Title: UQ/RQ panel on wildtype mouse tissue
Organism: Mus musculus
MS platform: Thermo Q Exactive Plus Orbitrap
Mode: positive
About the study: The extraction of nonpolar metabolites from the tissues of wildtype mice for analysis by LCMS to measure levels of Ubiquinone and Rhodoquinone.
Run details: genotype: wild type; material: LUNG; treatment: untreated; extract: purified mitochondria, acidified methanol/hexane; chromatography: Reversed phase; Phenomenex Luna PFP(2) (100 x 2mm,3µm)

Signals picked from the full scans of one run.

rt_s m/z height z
2 754.546 1.6e4 -
3 835.614 1.4e4 -
3 716.536 1.8e4 -
3 709.506 1.3e4 -
4 811.590 1.7e4 -
5 787.612 2.7e4 -
7 811.596 1.6e4 -
8 816.706 1.6e4 1
9 754.547 1.5e4 -
9 870.695 1.5e4 -
9 787.612 2.6e4 -
9 716.543 1.6e4 -
10 814.533 1.4e4 -
11 835.614 1.6e4 -
12 814.545 1.7e4 -
12 870.707 1.4e4 -
12 629.548 1.5e4 -
12 709.511 1.7e4 -
13 754.547 1.8e4 -
13 811.593 1.6e4 -
14 814.691 1.7e4 -
14 754.557 1.5e4 -
14 816.712 1.5e4 -
15 888.568 1.3e4 -
15 811.592 1.6e4 -
15 835.616 1.5e4 -
15 629.550 1.4e4 1
16 794.585 1.4e4 -
16 754.550 1.8e4 -
18 722.499 1.7e4 1
18 814.550 1.5e4 -
18 816.713 1.6e4 -
19 835.615 1.9e4 -
19 811.587 1.5e4 -
20 870.702 1.4e4 -
21 722.506 1.5e4 -
21 774.540 1.4e4 -
22 835.617 1.4e4 -
22 811.602 1.5e4 -
22 722.499 1.5e4 -
23 628.532 2.2e4 -
23 811.595 1.5e4 -
24 726.550 1.4e4 -
24 665.467 1.6e4 -
26 718.556 1.6e4 -
26 769.566 1.4e4 -
27 769.192 1.8e4 -
27 739.159 1.7e4 1
27 723.188 1.5e4 -
27 823.137 1.7e4 -
27 718.563 1.8e4 -
27 825.134 1.3e4 -
27 811.590 2.4e4 -
28 888.569 1.7e4 -
28 914.759 1.3e4 -
28 930.777 1.3e4 -
28 765.180 4.4e4 1
28 846.613 2.9e4 1
28 753.562 2.2e4 -
28 629.541 1.6e4 -
28 686.540 1.4e4 -
28 870.703 3.2e4 1
28 700.533 2.5e4 1
28 759.211 2.4e4 -
28 703.553 1.8e4 -
28 914.769 1.6e4 1
28 621.438 1.5e4 -
28 844.693 4.1e4 1
28 726.542 3.5e4 1
28 926.759 3.0e4 1
28 730.569 2.8e4 1
28 794.585 2.1e4 -
28 600.470 1.9e4 -
28 888.567 1.7e4 -
28 772.584 1.6e4 -
28 679.488 1.4e4 -
28 754.549 4.5e4 1
28 749.530 4.4e4 -
28 789.632 4.1e4 -
28 796.586 3.8e4 1
28 811.603 3.6e4 -
28 954.789 3.0e4 1
28 816.713 3.0e4 -
28 774.545 2.8e4 -
28 714.211 2.8e4 -
28 644.498 2.7e4 1
28 716.542 2.5e4 1
28 692.524 2.4e4 1
28 817.461 2.3e4 1
28 744.573 2.2e4 -
28 672.526 2.2e4 1
28 635.462 2.2e4 -
28 721.563 2.1e4 -
28 832.596 2.0e4 1
28 642.513 1.9e4 1
28 731.182 1.8e4 -
28 767.179 1.8e4 1
28 874.711 1.7e4 -
28 616.469 1.7e4 1
28 614.485 1.6e4 1
28 770.585 1.5e4 -
28 872.627 1.4e4 -
28 733.214 1.4e4 -
28 952.771 1.4e4 1
28 839.559 1.3e4 -
29 776.561 4.9e4 1
29 785.586 3.3e4 -
29 722.502 3.0e4 1
29 778.575 3.0e4 1
29 718.562 2.6e4 1
29 702.541 2.6e4 1
29 886.764 2.3e4 1
29 728.557 2.1e4 1
29 688.525 2.0e4 1
29 696.437 1.7e4 -
29 610.625 1.6e4 1
29 658.510 1.4e4 -
29 903.758 1.3e4 -
29 813.535 3.9e4 1
29 678.480 3.2e4 -
29 769.571 2.1e4 1
29 819.602 2.0e4 1
29 841.569 1.8e4 -
29 709.513 1.7e4 1
29 660.489 1.3e4 -
29 628.534 3.6e4 -
29 804.587 2.9e4 1
29 742.542 2.9e4 -
29 652.410 2.1e4 1
29 775.556 1.4e4 -
29 608.387 2.1e4 1
29 629.552 1.7e4 -
30 817.472 1.3e4 -
30 846.619 2.0e4 -
31 603.204 2.5e4 -
31 835.608 1.4e4 -
37 819.594 1.3e4 -
37 629.545 1.3e4 -
38 725.530 2.7e4 -
38 730.570 1.5e4 -
38 838.550 2.0e4 -
38 754.547 1.5e4 -
38 718.555 1.5e4 -
38 835.618 1.4e4 -
38 724.529 5.1e4 -
38 807.575 2.7e4 -
38 606.553 1.8e4 1
38 726.549 1.4e4 -
38 870.695 1.4e4 1
39 749.530 1.7e4 -
39 781.587 1.3e4 -
39 692.523 1.5e4 -
39 811.592 1.6e4 -
39 748.526 2.4e4 -
39 785.586 1.7e4 -
39 747.578 3.0e4 -
39 887.567 2.7e4 -
39 781.596 1.4e4 -
40 751.547 3.6e4 1
40 767.548 1.4e4 -
40 616.466 2.3e4 -
40 796.578 1.7e4 -
41 726.544 1.6e4 1
41 814.538 1.4e4 -
41 602.276 2.0e4 1
41 819.595 1.3e4 -
41 768.565 2.4e4 -
41 814.698 1.7e4 -
41 730.571 1.4e4 -
41 674.508 1.4e4 1
42 777.569 1.3e4 -
43 789.636 2.1e4 -
43 600.470 1.5e4 1
43 906.603 1.4e4 -
43 629.552 1.5e4 -
44 905.595 2.5e4 -
44 888.571 1.6e4 -
44 904.591 4.7e4 -
44 718.558 1.5e4 -
45 754.546 1.6e4 -
46 814.684 1.6e4 -
46 796.578 1.4e4 -
47 781.590 1.5e4 -
47 814.539 1.5e4 -
47 629.554 1.5e4 -
47 870.693 1.3e4 -
49 811.594 1.8e4 -
49 902.752 1.4e4 -
49 763.611 1.8e4 -
50 709.511 1.7e4 -
50 700.532 1.4e4 -
50 844.696 2.0e4 -
50 796.582 1.3e4 -
51 816.712 1.8e4 -
51 870.704 1.4e4 -
51 840.569 3.7e4 1
51 814.542 1.7e4 -
51 752.550 2.6e4 -
52 846.616 2.1e4 -
52 749.526 1.3e4 -
52 819.598 1.3e4 -
53 789.457 2.2e4 -
53 629.551 1.6e4 -
53 754.545 2.3e4 -
54 794.579 1.8e4 -
54 819.595 1.4e4 -
54 814.691 1.6e4 -
55 870.700 1.4e4 -
55 600.471 1.4e4 -
56 888.569 1.5e4 1
56 726.542 1.5e4 -
56 796.574 1.5e4 -
56 811.589 2.1e4 -
57 854.584 1.6e4 1
57 820.607 2.5e4 1
57 785.588 1.8e4 -
58 628.542 3.2e4 -
58 844.696 1.8e4 -
58 785.578 1.3e4 -
59 785.585 1.7e4 -
59 766.539 4.7e4 1
60 814.540 1.7e4 -
60 814.687 1.8e4 -
60 610.185 2.1e4 -
61 722.503 4.1e4 1
61 814.549 1.5e4 -
62 794.583 1.5e4 -
62 789.634 2.1e4 -
62 679.484 2.1e4 -
62 844.669 1.4e4 -
63 678.480 4.4e4 -
63 781.592 1.6e4 -
63 794.584 1.6e4 -
63 929.777 1.8e4 -
64 748.521 1.7e4 -
65 761.218 1.6e4 -
65 835.613 1.8e4 -
66 748.531 2.0e4 -
66 785.591 1.5e4 -
67 785.585 1.4e4 -
67 763.611 1.6e4 -
68 811.592 2.4e4 -
68 813.538 2.3e4 -
68 702.538 4.7e4 1
68 902.753 1.3e4 -
68 754.545 1.8e4 -
69 816.713 1.9e4 -
69 870.692 1.3e4 1
70 814.543 1.7e4 -
71 796.576 1.4e4 -
71 692.523 1.3e4 1
71 794.573 1.7e4 -
72 616.480 1.9e4 -
72 819.595 1.4e4 1
72 785.584 1.4e4 -
74 726.545 1.7e4 -
74 748.543 1.3e4 -
75 870.704 1.4e4 -
75 838.548 2.3e4 -
75 848.635 1.8e4 1
75 726.539 1.4e4 -
75 834.613 3.0e4 -
75 763.604 1.6e4 -
75 844.696 2.0e4 -
76 789.636 2.3e4 -
76 722.504 1.5e4 -
77 629.552 1.6e4 -
77 804.599 3.2e4 1
77 748.540 1.5e4 -
77 692.525 1.4e4 -
77 814.696 1.8e4 -
77 816.712 1.7e4 -
79 811.590 2.3e4 -
79 719.548 1.5e4 -
79 763.611 1.8e4 -
80 787.613 2.6e4 -
80 814.544 1.8e4 -
80 814.689 1.7e4 -
81 796.573 1.3e4 -
81 793.562 3.6e4 -
81 835.613 1.7e4 -
81 748.541 1.5e4 -
81 846.616 1.9e4 -
82 901.746 2.2e4 -
82 811.601 1.9e4 -
83 811.590 2.2e4 -
84 804.582 1.5e4 -
84 794.573 2.1e4 -
86 813.538 2.2e4 -
86 748.529 1.3e4 -
87 844.697 1.8e4 -
87 837.541 3.0e4 -
87 813.552 2.2e4 -
87 754.544 1.9e4 -
88 814.542 2.1e4 -
88 835.618 1.5e4 -
89 785.585 1.6e4 -
89 870.695 1.5e4 -
89 796.572 1.4e4 -
90 811.595 2.3e4 -
90 818.599 3.3e4 -
90 835.611 1.7e4 -
91 819.615 1.7e4 -
91 814.538 1.6e4 -
91 629.539 1.4e4 -
91 744.567 1.3e4 -
91 814.553 1.6e4 -
92 819.604 1.6e4 -
92 781.592 1.8e4 -
93 785.589 1.5e4 -
93 628.538 2.9e4 -
93 774.598 2.4e4 1
93 726.546 1.4e4 1
96 870.694 1.3e4 -
96 870.706 1.3e4 -
97 748.545 1.3e4 -
97 794.569 1.9e4 -
97 814.544 1.9e4 -
97 737.579 1.3e4 -
97 722.503 1.6e4 -
97 731.578 2.4e4 -
97 846.617 1.8e4 -
98 811.594 2.3e4 -
98 629.555 1.3e4 -
98 709.511 1.7e4 -
98 726.542 1.5e4 -
98 809.590 1.3e4 -
98 718.543 4.4e4 -
98 794.575 1.9e4 -
98 785.591 1.5e4 -
99 844.696 2.1e4 -
100 814.534 1.4e4 -
100 748.525 1.3e4 -
100 816.712 1.7e4 -
100 687.545 1.5e4 -
100 726.550 1.3e4 -
101 686.542 3.5e4 -
101 811.594 2.3e4 -
101 629.554 1.3e4 -
101 744.564 1.6e4 -
101 781.589 1.5e4 -
102 719.547 2.0e4 -
103 814.540 2.0e4 -
103 629.553 1.4e4 -
104 754.551 1.5e4 -
104 642.517 4.4e4 1
105 759.223 2.9e4 -
106 748.542 1.3e4 -
108 787.595 3.3e4 -
109 785.589 1.4e4 -
109 819.593 1.3e4 -
109 905.596 1.8e4 -
109 814.543 1.9e4 -
110 844.697 1.8e4 -
110 629.551 1.6e4 -
110 835.618 1.4e4 -
111 753.559 1.4e4 -
111 819.601 1.3e4 -
113 954.788 1.5e4 -
113 811.607 2.2e4 -
113 702.538 1.3e4 -
113 888.568 1.4e4 -
113 846.616 2.0e4 -
113 757.559 1.8e4 -
114 722.506 1.7e4 -
114 811.593 2.3e4 -
114 754.542 1.8e4 -
115 789.636 2.2e4 -
115 770.565 2.2e4 -
115 901.742 1.9e4 -
116 722.501 1.5e4 -
116 819.594 1.3e4 -
116 835.612 1.6e4 -
117 787.595 3.2e4 -
117 754.541 1.7e4 -
117 811.597 2.4e4 -
117 816.713 1.7e4 -
118 785.582 1.5e4 -
119 794.576 1.9e4 -
120 665.463 2.2e4 -
121 814.544 1.7e4 -
121 629.550 1.5e4 -
122 753.560 1.5e4 -
123 787.593 2.9e4 -
125 766.547 2.4e4 -
125 781.592 1.9e4 -
125 606.553 1.7e4 -
126 846.615 1.7e4 -
126 629.555 1.5e4 -
127 814.696 1.9e4 -
127 763.610 1.8e4 -
128 870.705 1.3e4 -
128 814.545 1.8e4 -
128 870.696 1.3e4 -
128 835.609 1.4e4 -
128 629.554 1.6e4 -
129 628.542 2.7e4 -
130 796.567 1.3e4 -
130 813.538 2.4e4 -
130 789.632 1.9e4 -
